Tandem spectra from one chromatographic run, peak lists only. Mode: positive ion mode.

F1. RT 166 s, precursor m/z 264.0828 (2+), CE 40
122.0716[1000]|208.8833[356]|144.0470[314]|226.8945[229]|72.9377[215]|85.0290[178]
245.0514[163]|236.8776[145]|190.8736[138]|219.8743[137]|216.7807[122]|221.5748[122]
174.0455[122]|221.5545[120]|127.0393[111]|69.0343[110]|216.8249[107]|55.9352[106]
220.8842[98]|183.0517[94]|191.8810[88]|185.0309[85]

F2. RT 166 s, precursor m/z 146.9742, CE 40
119.0494[1000]|91.0548[385]|90.9483[223]|126.0041[130]|114.1484[97]

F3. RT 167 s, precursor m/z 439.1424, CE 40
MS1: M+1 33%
439.1420[1000]|214.9231[632]|277.0891[261]|214.8972[178]|300.9760[172]|208.8834[71]
250.0923[64]

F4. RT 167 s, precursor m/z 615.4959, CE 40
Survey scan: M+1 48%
615.4952[1000]|300.9511[405]|107.8612[199]|67.9913[188]|341.8976[179]|188.8915[176]

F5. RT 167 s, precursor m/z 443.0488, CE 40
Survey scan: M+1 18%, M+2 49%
277.0009[1000]|272.0649[894]|300.9647[654]|307.0132[327]|198.9710[293]|132.9590[248]
191.0399[219]|234.9924[212]|281.0707[180]|85.0287[173]|174.9685[171]|136.0604[138]
136.0736[138]

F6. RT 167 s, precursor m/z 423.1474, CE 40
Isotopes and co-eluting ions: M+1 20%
423.1474[1000]|300.9577[268]|208.8831[52]|382.2201[50]

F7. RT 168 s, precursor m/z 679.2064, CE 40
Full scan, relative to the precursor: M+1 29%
679.2026[1000]|300.9667[658]|179.7899[259]|409.4119[230]

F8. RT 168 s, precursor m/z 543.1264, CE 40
543.1315[1000]|218.0271[434]|218.0010[188]|300.9716[169]|167.9003[92]|161.0349[83]
126.1663[76]|296.9268[70]

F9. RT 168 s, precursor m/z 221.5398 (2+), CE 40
58.0658[1000]|175.0867[280]|158.0600[143]|104.1074[114]|130.0653[89]|213.8030[72]
160.0753[70]|148.0758[60]|132.0442[49]|157.0762[41]|74.0607[38]|72.9376[37]
90.9482[36]|174.9915[35]|55.9352[32]|59.0693[32]|213.7766[31]|175.9775[30]
176.0899[27]|118.9425[25]|146.0602[24]|161.9611[24]

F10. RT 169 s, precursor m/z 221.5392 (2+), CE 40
58.0658[1000]|175.0868[292]|158.0600[170]|104.1073[106]|130.0651[95]|214.4789[80]
148.0754[67]|160.0756[65]|132.0445[61]|157.0764[45]|72.9377[38]|90.9482[37]
74.0606[35]|174.9910[30]|175.9771[30]|176.0900[28]|59.0692[27]|55.9351[27]
118.9428[26]|146.0600[23]|148.9743[23]

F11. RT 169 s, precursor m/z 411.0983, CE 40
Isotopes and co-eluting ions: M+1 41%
245.0512[1000]|167.0193[305]|185.0300[295]|300.9493[279]|197.0294[266]|101.0091[214]
275.0622[184]|245.0756[168]|52.0366[156]|164.0732[154]

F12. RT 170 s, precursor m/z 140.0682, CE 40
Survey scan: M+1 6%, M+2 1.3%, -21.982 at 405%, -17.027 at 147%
125.0235[1000]|116.9659[378]|86.1230[365]

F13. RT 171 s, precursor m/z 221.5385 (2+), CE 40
58.0659[1000]|175.0868[297]|158.0602[163]|104.1073[102]|130.0652[102]|148.0758[71]
215.9087[68]|132.0445[65]|160.0759[59]|157.0764[51]|74.0607[47]|72.9378[45]
90.9483[33]|59.0693[32]|174.9921[28]|55.9351[27]|175.9769[27]|176.0905[27]
111.0805[26]

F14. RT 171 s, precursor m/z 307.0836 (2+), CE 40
216.7391[1000]|84.0450[889]|179.0484[820]|76.0221[768]|130.0496[658]|162.0225[437]
233.0595[268]|76.0398[236]|116.0170[221]|216.8749[210]|300.9742[199]|231.0452[194]
198.9695[192]|144.0106[163]|174.9696[161]|132.9589[160]|208.8834[155]|62.3758[154]
131.0452[151]|234.9914[149]|72.9378[138]|127.0383[123]

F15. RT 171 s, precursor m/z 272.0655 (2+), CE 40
272.0651[1000]|191.0391[935]|182.0333[519]|216.3903[473]|176.0232[347]|200.0451[306]
258.9034[300]|202.9129[254]|219.0185[240]|216.8918[230]|263.0604[225]|213.9235[207]
85.0289[202]|158.0130[193]|98.9761[193]|97.0288[191]|170.0342[188]|73.0290[184]
127.0389[177]|259.8733[170]|243.9906[169]|300.9727[166]

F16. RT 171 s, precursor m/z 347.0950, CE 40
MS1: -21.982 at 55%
136.0619[1000]|347.0901[427]|215.2747[282]|215.2337[263]|300.9624[202]|237.1096[92]
241.9557[90]|113.0353[89]|261.9823[87]|282.2765[85]|116.1491[80]

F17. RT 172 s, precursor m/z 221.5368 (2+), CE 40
58.0659[1000]|175.0868[312]|158.0602[166]|104.1074[101]|130.0653[96]|148.0759[72]
132.0446[61]|160.0754[56]|157.0763[51]|74.0609[34]|176.0900[34]|72.9379[30]
90.9483[30]|59.0692[28]|217.6712[27]|161.9608[25]|105.9348[22]|55.9352[22]

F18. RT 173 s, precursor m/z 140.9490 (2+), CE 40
217.6842[1000]|130.9816[390]|116.9657[340]|80.9459[227]|144.9974[171]|112.8363[161]
238.0178[152]|63.4087[149]|103.8042[145]|66.0212[144]

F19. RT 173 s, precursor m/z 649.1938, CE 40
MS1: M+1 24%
649.1962[1000]|218.7465[391]|77.8978[253]|300.9390[239]|300.9765[233]|348.9438[232]
281.2870[223]|76.9973[188]

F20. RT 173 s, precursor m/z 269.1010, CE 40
136.0616[1000]|137.0662[756]|110.0715[47]|255.8810[22]|254.8848[12]|57.0342[11]

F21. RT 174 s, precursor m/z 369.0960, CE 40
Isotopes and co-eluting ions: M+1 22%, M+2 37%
369.0916[1000]|270.9988[369]|221.0193[359]|300.9605[274]|191.9967[233]|136.0755[155]
86.9621[129]

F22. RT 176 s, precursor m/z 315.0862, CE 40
315.0876[1000]|215.7688[334]|136.0624[285]|300.9627[180]|300.0627[138]|84.9605[135]
234.9909[135]|98.0324[107]|60.9939[101]|215.8076[98]

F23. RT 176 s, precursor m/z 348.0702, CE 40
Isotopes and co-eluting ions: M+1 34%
136.0619[1000]|300.9571[178]|348.0735[88]|97.0291[57]|164.8028[51]

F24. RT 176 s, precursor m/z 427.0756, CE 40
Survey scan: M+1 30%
136.0616[1000]|261.0286[828]|98.9757[796]|201.0084[767]|427.0756[603]|300.9526[560]
110.9760[394]|321.0461[367]|315.7710[364]|58.0286[359]|214.2574[355]|133.9311[339]

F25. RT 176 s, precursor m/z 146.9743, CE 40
119.0492[1000]|91.0545[332]|90.9480[161]|72.9375[111]|136.1493[107]

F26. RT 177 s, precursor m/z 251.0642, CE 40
136.0617[1000]|208.8837[115]|72.9378[57]|217.8396[56]|236.8789[50]|251.0630[40]
190.8734[39]|117.0547[36]|192.0634[35]|220.8842[34]|135.0166[27]|167.0866[26]
162.0778[23]|217.8141[23]|84.9600[23]|92.0473[22]|206.9810[21]|208.9600[20]
55.9352[17]|237.9083[17]|88.0760[17]|232.9250[17]

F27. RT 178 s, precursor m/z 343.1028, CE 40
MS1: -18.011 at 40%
181.0498[1000]|213.9646[739]|213.9905[337]|300.9510[258]|151.8462[65]|77.8856[61]
52.8990[61]|83.9621[61]|65.9728[60]|69.9286[59]|61.9071[58]

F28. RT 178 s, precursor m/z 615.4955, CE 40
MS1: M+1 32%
615.4928[1000]|300.9688[441]|466.3187[252]|339.3133[245]|337.1661[235]|608.7852[223]
58.9239[219]|244.1199[216]|73.0450[208]

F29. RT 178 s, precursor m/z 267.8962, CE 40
136.0615[1000]

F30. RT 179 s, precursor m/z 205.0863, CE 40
58.0658[1000]|190.9966[43]|108.0812[33]|146.0596[28]|177.9566[27]|159.0808[26]
191.9728[25]|205.0864[22]|90.9482[21]

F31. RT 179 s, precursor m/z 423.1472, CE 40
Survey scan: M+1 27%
423.1475[1000]|217.8333[322]|300.9439[73]|300.9760[61]|350.3286[56]|130.9297[40]

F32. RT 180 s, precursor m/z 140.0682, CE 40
125.0238[1000]|80.9457[356]|97.0287[343]

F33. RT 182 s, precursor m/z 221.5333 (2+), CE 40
58.0659[1000]|104.1074[81]|160.0759[72]|148.0757[69]|175.0873[68]|74.0606[42]
158.0603[37]|72.9377[29]|217.7606[29]|90.9481[26]|59.0693[26]|118.9427[25]
175.1487[21]

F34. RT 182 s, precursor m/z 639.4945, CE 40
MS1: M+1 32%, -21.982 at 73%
639.4973[1000]|300.9679[466]|267.8587[239]|179.8817[211]|84.0142[186]|56.9900[176]

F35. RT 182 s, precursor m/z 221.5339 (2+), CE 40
58.0659[1000]|104.1074[98]|148.0757[77]|160.0758[63]|175.0877[59]|216.2001[44]
158.0602[43]|74.0607[40]|175.9766[30]|90.9482[30]|55.9351[26]|111.0803[25]

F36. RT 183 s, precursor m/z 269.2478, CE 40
136.0618[1000]|137.0664[813]|110.0714[34]|255.8812[18]|182.8887[11]|208.8827[11]
57.0343[10]

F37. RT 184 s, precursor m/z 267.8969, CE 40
136.0616[1000]

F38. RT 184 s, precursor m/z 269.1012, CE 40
136.0616[1000]|137.0663[812]|110.0714[31]|255.8801[16]|183.9118[11]|57.9356[11]

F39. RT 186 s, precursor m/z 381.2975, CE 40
381.2955[1000]|300.9577[760]|201.9787[342]|363.1036[319]|53.9569[264]

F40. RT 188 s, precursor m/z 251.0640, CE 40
136.0618[1000]|208.8833[78]|72.9379[45]|135.0165[39]|236.8800[33]|192.0640[31]
190.8737[30]|220.8840[30]|117.0549[30]|162.0780[29]|251.0632[29]|88.0761[28]
208.9600[27]|223.0758[22]|167.0857[19]|237.9098[19]|55.9351[17]|206.9798[17]
92.0474[16]|224.8788[15]|99.0447[13]|139.0370[12]

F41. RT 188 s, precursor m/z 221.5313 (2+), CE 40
58.0659[1000]|104.1075[78]|148.0757[58]|160.0756[56]|74.0607[42]|217.6077[40]
90.9483[33]|175.9770[25]|146.0603[24]|118.9427[23]

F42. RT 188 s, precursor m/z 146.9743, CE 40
90.9481[1000]|118.9427[844]|123.4088[509]|87.4023[488]|72.7981[486]|114.4630[477]
90.4856[454]|99.4040[439]|55.8012[437]|54.5386[416]|57.9128[411]

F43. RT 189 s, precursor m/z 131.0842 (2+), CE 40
55.9352[1000]|72.9378[560]|216.1392[486]|84.9603[484]|90.9483[307]|105.9351[292]
123.9457[259]|216.1128[203]|70.9586[152]|117.9459[138]|102.9694[128]|62.3817[104]
99.9358[88]|108.9591[83]|71.9301[82]|118.9420[80]|90.2471[79]|56.9428[74]
131.0842[73]|57.2950[73]|174.1646[72]|137.2045[65]

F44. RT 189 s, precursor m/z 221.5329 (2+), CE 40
58.0658[1000]|104.1073[91]|160.0757[64]|148.0757[52]|74.0607[43]|216.8846[42]
90.9481[35]|72.9377[30]|146.0604[27]|59.0692[26]|161.9611[25]|175.9768[25]
111.0805[24]|118.9425[24]

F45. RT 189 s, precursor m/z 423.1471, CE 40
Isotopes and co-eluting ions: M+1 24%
423.1476[1000]|216.7574[569]|300.9667[160]|124.0028[56]

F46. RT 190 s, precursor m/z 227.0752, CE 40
183.9123[1000]|201.9228[422]|55.9352[348]|84.0813[191]|144.9977[151]|219.9332[142]
130.9819[115]|203.9389[107]|213.9232[105]|185.0281[97]|168.9255[81]|167.0704[74]
169.9332[74]|196.9209[70]|227.0749[66]|185.9287[65]|209.9287[62]|187.0451[55]
217.8256[49]|186.9356[49]|90.9771[49]|86.0605[42]

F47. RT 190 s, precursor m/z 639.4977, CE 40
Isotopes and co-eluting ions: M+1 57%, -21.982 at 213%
639.4948[1000]|300.9507[446]|116.8913[235]|536.3192[194]|329.3548[189]|155.1755[176]

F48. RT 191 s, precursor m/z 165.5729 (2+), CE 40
104.9636[1000]|90.9482[437]|74.9534[281]|122.9741[270]|150.9691[258]|118.9428[236]
88.9689[217]|132.9583[204]|72.9378[202]|56.9430[189]|136.9534[148]|105.9352[142]
177.0483[120]|123.0794[103]|86.9533[83]|102.9481[79]|55.9352[77]|103.9400[75]
106.9357[72]|123.9457[70]|137.0598[65]|147.9653[61]

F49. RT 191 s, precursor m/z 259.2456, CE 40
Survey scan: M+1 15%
245.2295[1000]|59.0319[596]|215.9990[541]|91.0579[467]|202.9122[396]|73.0476[393]
75.0267[387]|77.0425[383]|183.9114[362]|93.0369[333]|227.9382[255]|55.9351[249]
215.9727[223]|208.8835[221]|72.9376[198]|188.8972[177]|218.8686[165]|105.0729[162]
230.9066[134]|84.9602[134]|61.0111[129]|119.0885[120]

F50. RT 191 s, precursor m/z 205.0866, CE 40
58.0658[1000]|190.9965[40]|108.0812[32]|146.0601[32]|191.9716[26]|177.9564[24]
205.0853[23]|159.0806[21]

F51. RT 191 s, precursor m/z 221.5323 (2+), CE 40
58.0658[1000]|104.1073[91]|160.0758[70]|148.0758[56]|215.6467[43]|74.0607[42]
59.0693[32]|175.9777[28]|111.0807[27]|90.9483[26]|105.9349[25]|118.9425[24]
161.9607[24]|55.9351[24]|121.0648[23]

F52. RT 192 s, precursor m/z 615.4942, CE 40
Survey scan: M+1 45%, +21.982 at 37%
215.2541[1000]|615.4945[738]|215.2275[661]|300.9705[413]|251.7179[153]|599.3869[150]
471.5048[137]|305.7523[134]|226.9359[132]|51.0663[126]

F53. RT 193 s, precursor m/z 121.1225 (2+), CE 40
84.9602[1000]|58.9433[604]|219.0910[578]|111.0233[541]|91.9407[471]|97.0076[333]
92.9481[258]|55.9351[230]|78.9977[188]|72.9376[173]|105.9353[165]|109.9516[160]
73.9454[146]|102.9709[138]|76.6857[137]|62.3556[134]|69.2606[132]|104.2386[122]
102.1593[120]|52.3435[116]|115.8075[115]|65.8918[103]

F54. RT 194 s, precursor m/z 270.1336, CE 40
136.0618[1000]|137.0665[300]|255.8818[137]|138.0679[91]|72.0812[62]|181.0497[58]
55.9350[56]|183.9123[54]|199.8916[46]|57.9355[46]|81.0341[44]|84.9599[37]
113.8699[36]|72.9377[32]|256.8826[31]|110.0709[28]|138.0786[27]|251.2955[26]
200.9179[24]|214.8976[23]|71.0858[21]|63.0081[21]

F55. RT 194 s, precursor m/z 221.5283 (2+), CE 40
58.0658[1000]|104.1073[79]|148.0759[66]|160.0759[59]|74.0607[44]|59.0692[29]
118.9428[27]|217.2520[27]|90.9479[24]|175.9771[23]|146.0605[23]|161.9612[23]

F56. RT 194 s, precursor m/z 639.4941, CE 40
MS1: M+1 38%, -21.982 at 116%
639.4926[1000]|300.9994[261]|300.9434[240]|200.8432[188]|78.9294[183]|300.8770[179]
179.8524[176]

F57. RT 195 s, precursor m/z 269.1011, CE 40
136.0618[1000]|137.0664[801]|110.0716[54]|255.8820[12]

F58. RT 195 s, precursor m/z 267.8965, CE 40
136.0616[1000]

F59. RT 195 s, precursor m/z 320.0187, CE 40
223.0161[1000]|222.0249[832]|208.8847[829]|300.9761[699]|234.9917[660]|86.0970[606]
320.0204[574]|216.8756[514]|53.0780[485]|221.0187[474]

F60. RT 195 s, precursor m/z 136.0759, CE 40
55.9351[1000]|90.9482[860]|72.9375[775]|97.8668[443]|80.8715[415]

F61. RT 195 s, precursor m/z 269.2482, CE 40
136.0618[1000]|137.0665[796]|110.0717[53]|255.8808[17]

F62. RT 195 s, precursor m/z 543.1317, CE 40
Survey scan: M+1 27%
300.9583[1000]|543.1314[732]|59.0075[227]|96.1185[197]|237.2686[192]|121.9723[156]

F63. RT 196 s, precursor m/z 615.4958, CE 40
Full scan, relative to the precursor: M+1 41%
615.4955[1000]|300.9576[759]|434.3894[304]|91.0415[299]

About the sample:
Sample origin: Triticum aestivum
Mass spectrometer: Thermo Q Exactive HF-X Orbitrap
Run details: extract: 80% methanol; material: grain; method: positive polarity, C18; strain: Zhengmai 7698; chromatography: Reversed phase; Thermo Hypersil GOLD C18 (100 x 2.1mm, 1.9um); sample source: wheat grains
Dataset: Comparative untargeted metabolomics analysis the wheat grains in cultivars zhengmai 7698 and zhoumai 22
